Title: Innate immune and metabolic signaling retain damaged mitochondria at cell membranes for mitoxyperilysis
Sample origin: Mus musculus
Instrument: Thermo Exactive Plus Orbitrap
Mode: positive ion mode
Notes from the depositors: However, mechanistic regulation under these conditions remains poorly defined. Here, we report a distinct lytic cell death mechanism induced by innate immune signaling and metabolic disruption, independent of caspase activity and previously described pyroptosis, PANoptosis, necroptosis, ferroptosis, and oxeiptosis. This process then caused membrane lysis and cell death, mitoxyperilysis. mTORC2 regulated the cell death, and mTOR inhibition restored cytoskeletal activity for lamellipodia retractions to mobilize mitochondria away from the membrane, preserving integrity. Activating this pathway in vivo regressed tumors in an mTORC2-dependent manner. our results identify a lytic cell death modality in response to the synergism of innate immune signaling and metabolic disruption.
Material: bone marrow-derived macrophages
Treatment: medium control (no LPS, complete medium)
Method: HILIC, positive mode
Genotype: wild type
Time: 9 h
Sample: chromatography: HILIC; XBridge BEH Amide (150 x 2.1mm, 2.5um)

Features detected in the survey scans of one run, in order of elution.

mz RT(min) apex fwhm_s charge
681.033 17.81 8.1e5 13 -
497.003 17.81 7.1e5 11 -
713.112 17.81 6.9e5 11 -
769.104 17.81 6.6e5 9 -
549.108 17.81 6.6e5 11 -
762.994 17.81 6.0e5 9 -
795.114 17.81 4.8e5 13 -
192.037 17.81 4.2e5 9 -
557.989 17.85 1.5e6 11 -
598.990 17.85 1.4e6 9 -
414.983 17.85 1.3e6 9 -
639.991 17.85 1.2e6 11 -
332.980 17.85 1.2e6 11 -
310.998 17.85 9.5e5 7 -
516.988 17.85 9.0e5 9 -
414.999 17.85 8.9e5 9 -
721.994 17.85 8.5e5 9 -
496.987 17.85 8.2e5 11 -
680.992 17.85 7.0e5 15 2
578.989 17.85 6.7e5 11 -
527.125 17.85 6.4e5 11 -
803.997 17.85 6.3e5 11 -
626.024 17.85 6.1e5 15 -
728.532 17.85 5.4e5 13 -
631.109 17.85 4.9e5 11 -
764.975 17.85 4.6e5 9 -
844.998 17.85 4.6e5 13 -
885.999 17.85 3.3e5 11 -
178.993 17.85 2.6e5 29 -
856.012 17.89 2.0e6 9 -
562.464 17.89 2.0e6 9 -
603.466 17.89 1.6e6 9 -
423.934 17.89 1.6e6 7 -
388.873 17.89 1.4e6 13 -
284.888 17.89 1.3e6 11 -
470.876 17.89 1.3e6 11 -
644.466 17.89 1.3e6 9 -
124.937 17.89 1.2e6 15 -
685.467 17.89 1.2e6 9 -
555.925 17.89 1.2e6 13 -
